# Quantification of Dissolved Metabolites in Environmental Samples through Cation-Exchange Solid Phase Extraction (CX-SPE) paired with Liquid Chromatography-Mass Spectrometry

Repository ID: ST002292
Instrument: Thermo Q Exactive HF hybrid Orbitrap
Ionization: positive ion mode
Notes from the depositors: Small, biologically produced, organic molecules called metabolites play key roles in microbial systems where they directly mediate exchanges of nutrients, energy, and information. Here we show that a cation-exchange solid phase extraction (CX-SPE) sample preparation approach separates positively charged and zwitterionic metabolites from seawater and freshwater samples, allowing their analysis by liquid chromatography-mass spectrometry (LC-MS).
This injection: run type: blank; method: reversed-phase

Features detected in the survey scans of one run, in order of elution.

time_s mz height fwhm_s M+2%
156 244.155 4.2e4 4 -
156 146.961 3.9e4 10 -
157 99.014 6.9e4 7 -
157 181.086 5.3e4 6 -
157 141.055 3.9e4 13 -
158 127.039 4.6e4 9 -
158 183.989 4.4e4 8 -
159 328.197 6.7e4 4 -
159 139.112 6.2e4 10 -
159 103.032 4.3e4 4 -
160 232.154 9.2e4 5 -
160 123.117 7.0e4 6 -
160 151.076 5.9e4 6 -
160 187.097 4.7e4 5 -
160 188.564 2.0e5 6 -
160 169.086 9.6e4 14 -
161 130.967 7.8e4 7 -
161 99.014 5.9e4 4 -
161 102.533 5.8e4 31 -
163 110.522 9.0e4 6 -
163 129.091 9.8e4 12 -
164 168.961 4.4e4 22 -
164 277.098 6.7e4 64 -
165 99.014 7.9e4 4 -
166 130.967 8.2e4 7 -
166 112.967 4.0e4 77 -
167 417.289 5.3e4 4 -
168 371.228 2.1e5 5 -
168 124.097 4.4e4 127 -
168 416.286 2.6e5 5 -
168 110.522 9.1e4 5 -
168 222.554 5.6e4 2 -
169 372.231 4.2e4 5 -
169 409.184 6.6e4 5 -
169 183.989 4.6e4 10 -
169 394.213 8.9e4 5 -
170 177.056 1.4e5 13 -
170 158.097 4.3e4 8 -
171 137.096 4.4e4 27 -
171 110.522 8.7e4 3 -
172 173.117 4.7e4 6 -
172 188.564 1.8e5 10 -
172 152.065 4.9e4 12 -
173 167.107 1.5e5 6 -
173 107.086 8.4e4 8 -
173 121.101 4.1e4 12 -
173 146.055 4.4e4 5 -
173 173.081 4.1e4 8 -
173 259.076 4.1e4 3 -
174 153.091 2.7e5 8 -
174 111.044 2.2e5 5 -
174 171.102 2.2e5 10 -
174 385.207 9.5e4 4 -
174 125.096 9.3e4 18 -
174 141.984 4.2e4 79 -
174 193.084 1.1e5 6 -
174 222.149 5.7e4 5 -
174 430.265 1.3e5 5 -
174 407.189 8.3e4 4 -
175 183.989 4.2e4 4 -
175 128.107 2.2e5 9 -
176 188.128 7.5e4 8 -
176 110.522 9.7e4 5 -
176 216.160 7.2e4 8 -
176 312.202 5.4e4 6 -
177 102.533 6.3e4 12 -
177 135.081 3.8e4 27 -
177 177.055 1.4e5 3 -
177 107.071 1.3e5 6 -
177 111.081 1.1e5 22 -
177 169.122 7.5e4 9 -
177 145.122 4.3e4 6 -
177 93.070 4.0e4 51 -
178 167.549 1.7e5 24 -
178 180.160 1.2e5 4 -
178 143.107 1.3e5 6 -
178 156.041 4.3e4 24 -
178 159.011 7.9e4 40 -
178 183.102 7.5e4 5 -
179 99.014 5.1e4 6 -
179 183.988 4.3e4 2 -
179 185.559 4.1e4 18 -
179 168.050 4.0e4 16 -
180 168.565 8.0e4 14 -
180 183.988 4.0e4 3 -
180 197.097 2.5e5 1 -
180 151.091 1.9e5 1 -
180 274.122 1.6e5 143 -
181 199.097 7.4e4 4 -
181 214.254 5.9e4 5 -
181 130.967 7.9e4 12 -
181 152.097 4.7e4 2 -
181 179.037 1.2e5 315 -
181 110.522 9.0e4 2 -
181 99.014 6.8e4 7 -
181 159.052 5.1e4 5 -
181 186.981 4.0e4 68 -
182 244.155 9.3e4 5 -
182 216.095 2.5e5 31 -
182 416.213 5.6e4 4 -
182 216.123 4.9e4 5 -
182 275.064 4.8e4 4 -
183 158.549 1.0e5 3 -
183 110.522 8.5e4 2 -
183 178.080 6.7e4 3 -
183 149.079 4.7e4 3 -
183 284.065 4.6e4 4 -
183 219.079 4.5e4 6 -
183 198.101 4.3e4 5 -
183 285.071 3.9e4 3 -
183 188.564 2.0e5 13 -
183 218.073 6.1e4 4 -
183 147.102 5.9e4 5 -
183 179.086 4.4e4 4 -
184 129.055 5.6e4 5 -
184 200.201 4.5e4 7 -
185 207.159 4.4e4 9 -
185 229.141 3.8e4 12 -
185 183.988 4.9e4 6 -
186 222.553 6.2e4 8 -
186 95.086 1.9e5 6 -
186 222.555 5.1e4 4 -
187 110.522 9.2e4 5 -
187 252.217 4.3e4 12 -
187 157.086 8.4e4 6 -
189 99.014 5.6e4 2 -
189 110.522 8.1e4 1 -
189 113.097 4.5e4 4 -
189 134.060 4.2e4 4 -
189 173.071 4.7e4 53 -
190 188.564 2.0e5 9 -
190 147.044 7.0e4 4 -
190 180.087 3.9e4 41 -
192 110.522 8.2e4 3 -
192 136.076 6.9e4 6 -
193 140.068 5.0e4 71 -
194 99.014 7.7e4 4 -
194 183.989 4.5e4 13 -
194 110.522 9.4e4 5 -
195 204.123 8.7e4 4 -
195 187.097 7.6e4 4 -
195 105.070 4.1e4 5 -
195 130.123 2.7e5 5 -
195 232.154 1.0e5 5 -
196 130.967 7.3e4 9 -
197 139.092 5.9e4 4 -
198 138.085 5.3e4 4 -
198 222.555 5.0e4 3 -
199 164.144 8.8e4 6 -
200 136.103 1.8e5 4 -
200 183.989 4.4e4 6 -
200 110.522 9.7e4 4 -
200 152.099 4.6e4 4 -
201 188.564 2.8e5 7 -
201 99.014 6.1e4 7 -
201 102.533 1.1e5 9 -
202 134.090 7.0e4 5 -
202 329.040 4.4e4 41 -
203 216.096 2.4e5 35 -
203 111.044 1.4e5 6 -
203 99.014 5.6e4 2 -
203 283.006 5.2e4 155 -
203 198.011 5.6e4 14 -
204 157.047 2.0e5 204 -
204 177.056 1.5e5 37 -
204 213.277 5.8e4 16 -
204 178.018 4.1e4 7 -
204 214.254 5.7e4 4 -
205 167.549 2.2e5 20 -
205 271.152 9.5e4 7 -
205 213.924 8.8e4 4 -
205 99.014 6.1e4 3 -
205 183.989 4.6e4 4 -
205 188.564 2.6e5 2 -
205 222.553 6.3e4 11 -
205 179.070 6.1e4 4 -
205 319.087 5.8e4 143 -
205 253.577 5.3e4 7 -
207 99.014 5.4e4 3 -
207 102.533 9.6e4 2 -
207 159.011 6.9e4 4 -
207 168.050 4.4e4 44 -
208 145.044 3.8e4 17 -
209 222.555 6.7e4 11 -
209 159.011 5.9e4 5 -
209 110.522 1.3e5 9 -
209 185.117 4.6e4 4 -
210 151.076 6.9e4 6 -
210 358.244 6.4e4 6 -
210 183.988 4.3e4 3 -
210 111.021 2.1e5 36 -
210 342.213 1.0e5 4 -
210 99.014 6.2e4 3 -
211 102.533 8.7e4 4 -
211 347.168 8.3e4 3 -
211 363.199 4.0e4 4 -
211 183.988 4.0e4 5 -
212 127.112 5.9e4 5 -
212 143.107 6.5e4 8 -
212 372.223 4.1e4 4 -
212 171.102 8.1e4 7 -
213 135.044 2.9e5 5 -
213 188.564 2.7e5 10 -
213 296.244 2.1e5 8 -
213 130.967 7.4e4 45 -
213 335.138 5.1e4 9 -
215 234.034 1.1e5 4 -
215 226.045 5.8e4 4 -
215 103.038 3.9e4 10 -
215 102.533 8.9e4 4 -
216 179.064 6.3e4 10 -
218 188.564 2.8e5 3 -
218 110.522 1.4e5 10 -
218 460.312 6.4e4 4 -
218 415.254 5.4e4 4 -
219 222.555 6.1e4 6 -
219 219.123 1.7e5 3 -
219 236.149 1.7e5 4 -
219 185.117 6.3e4 5 -
220 188.564 2.8e5 2 -
220 437.236 1.2e5 6 -
220 159.011 5.8e4 30 -
220 183.989 5.2e4 8 -
220 393.210 3.8e4 10 -
220 111.522 3.8e4 12 -
222 451.215 4.2e4 4 -
223 474.292 8.8e4 3 -
223 429.234 7.2e4 3 -
223 155.070 2.2e5 5 -
223 169.057 1.0e5 4 -
223 99.014 6.2e4 7 -
223 188.564 2.7e5 4 -
223 111.044 1.4e5 4 -
223 199.097 5.8e4 5 -
224 301.060 4.1e4 2 -
224 277.087 3.9e4 3 -
224 255.063 4.7e4 4 -
224 110.522 1.6e5 4 -
224 222.555 5.9e4 8 -
224 99.014 5.4e4 3 -
224 195.088 4.9e4 14 -
225 113.036 4.3e4 9 -
226 216.096 2.0e5 45 -
226 102.533 1.2e5 12 -
227 99.014 4.2e4 2 -
227 187.097 5.4e4 8 -
228 174.565 6.8e4 5 -
228 209.079 4.5e4 3 -
229 266.070 5.9e4 4 -
229 460.239 5.5e4 4 -
229 307.097 5.0e4 5 -
229 183.989 4.9e4 5 -
229 141.091 1.3e5 7 -
229 102.533 1.1e5 2 -
229 163.057 4.5e4 3 -
229 188.564 2.8e5 6 -
230 167.086 5.7e4 5 -
230 195.081 5.3e4 5 -
231 102.533 1.2e5 2 -
231 163.039 6.7e4 5 -
231 213.092 5.4e4 5 -
231 183.988 4.0e4 4 -
231 228.081 8.2e4 4 -
231 181.072 3.8e4 6 -
231 99.014 5.3e4 4 -
232 111.021 2.8e5 27 -
232 194.118 1.6e5 9 -
232 151.092 9.3e4 4 -
232 264.145 5.6e4 3 -
232 185.117 5.1e4 3 -
232 167.549 1.6e5 26 -
232 188.564 2.9e5 2 -
232 236.113 1.6e5 3 -
232 98.985 1.3e5 6 -
232 159.065 9.2e4 4 -
232 241.069 4.4e4 3 -
233 183.078 2.7e5 4 -
233 222.555 6.0e4 5 -
233 155.047 4.2e4 4 -
233 172.133 1.3e5 8 -
233 191.128 8.4e4 4 -
233 230.175 6.2e4 5 -
233 213.110 6.1e4 4 -
233 145.044 4.0e4 33 -
233 102.533 1.2e5 4 -
233 185.117 8.0e4 3 -
233 236.186 6.2e4 4 -
234 188.128 7.4e4 4 -
234 170.118 1.3e5 3 -
234 217.107 1.0e5 4 -
234 227.164 4.2e4 4 -
234 145.076 1.8e5 336 -
234 202.144 5.5e4 5 -
235 217.191 5.8e4 9 -
235 183.988 4.5e4 3 -
235 223.131 4.2e4 3 -
235 246.207 4.4e4 4 -
235 183.138 7.1e4 4 -
237 258.170 4.2e4 4 -
237 188.564 2.8e5 7 -
238 217.107 7.4e4 3 -
238 251.934 4.7e4 9 -
238 183.988 4.4e4 4 -
239 185.117 4.6e4 5 -
239 237.149 6.6e4 5 -
239 229.141 6.0e4 4 -
239 207.159 1.4e5 4 -
240 252.217 1.2e5 4 -
240 224.186 6.4e4 4 -
240 139.039 3.8e4 5 -
240 209.981 3.8e4 82 -
240 137.060 1.2e5 4 -
240 141.007 3.8e4 45 -
241 139.112 9.4e4 5 -
241 157.122 5.9e4 5 -
241 99.014 5.7e4 4 -
242 188.564 2.9e5 3 -
242 137.096 8.9e4 5 -
242 228.160 4.3e4 4 -
243 115.958 8.2e4 170 -
243 205.084 4.2e4 4 -
243 102.533 1.3e5 2 -
243 222.555 5.8e4 10 -
243 99.014 4.3e4 3 -
244 217.107 5.7e4 4 -
244 102.533 1.3e5 1 -
245 144.138 2.7e5 5 -
245 217.107 6.1e4 5 -
246 102.533 1.5e5 4 -
246 99.014 4.6e4 6 -
246 250.165 4.4e4 3 -
247 185.117 4.0e4 2 -
247 197.081 4.6e4 5 -
248 235.154 1.3e5 6 -
248 101.060 9.3e4 8 -
248 252.181 6.4e4 5 -
248 257.136 2.3e5 6 -
248 280.212 1.9e5 5 -
248 167.549 1.6e5 9 -
248 181.122 4.9e4 7 -
248 183.989 4.3e4 4 -
248 185.117 4.3e4 4 -
248 174.538 3.8e4 19 -
249 296.171 5.6e4 3 -
249 209.077 3.9e4 16 -
250 199.097 7.3e4 3 -
250 386.239 4.6e4 3 -
250 109.042 4.3e4 20 -
250 169.122 6.1e4 27 -
251 217.107 4.7e4 3 -
251 163.075 4.8e4 9 -
252 311.944 4.8e4 67 -
252 146.032 4.7e4 4 -
252 183.988 4.5e4 3 -
252 388.254 4.5e4 35 -
253 217.107 4.7e4 4 -
253 490.287 1.6e5 3 -
253 156.991 1.2e5 8 -
253 222.555 5.7e4 9 -
254 99.014 4.9e4 4 -
254 130.123 2.0e5 4 -
254 185.117 5.8e4 4 -
254 382.150 6.9e4 3 -
255 252.080 1.3e5 3 -
255 231.567 9.3e4 3 -
255 153.055 2.4e5 4 -
255 183.988 4.3e4 4 -
255 151.112 4.8e4 21 -
255 111.985 4.6e4 115 -
256 102.533 1.7e5 8 -
257 167.107 2.0e5 5 -
257 185.117 1.2e5 4 -
257 107.086 7.2e4 13 -
257 255.081 7.1e4 3 -
257 264.091 6.2e4 2 -
257 121.101 6.2e4 4 -
257 217.107 5.3e4 4 -
257 139.112 9.8e4 5 -
257 235.075 9.4e4 3 -
259 146.980 4.7e4 3 -
259 183.988 3.9e4 3 -
259 102.533 1.8e5 6 -
259 217.107 4.0e4 2 -
260 144.982 1.2e5 4 -
261 177.055 8.0e4 23 -
261 148.076 6.7e4 5 -
262 207.088 2.4e5 2 -
262 157.123 5.3e4 5 -
262 437.236 3.9e4 15 -
262 249.937 9.5e4 220 -
262 183.989 4.8e4 4 -
263 206.082 1.5e5 4 -
263 339.179 3.9e4 3 -
264 157.029 7.3e4 48 -
264 168.050 4.3e4 27 -
264 181.034 4.1e4 91 -
264 102.533 1.8e5 2 -
265 183.988 3.8e4 3 -
265 102.533 1.9e5 2 -
265 236.165 3.8e4 55 -
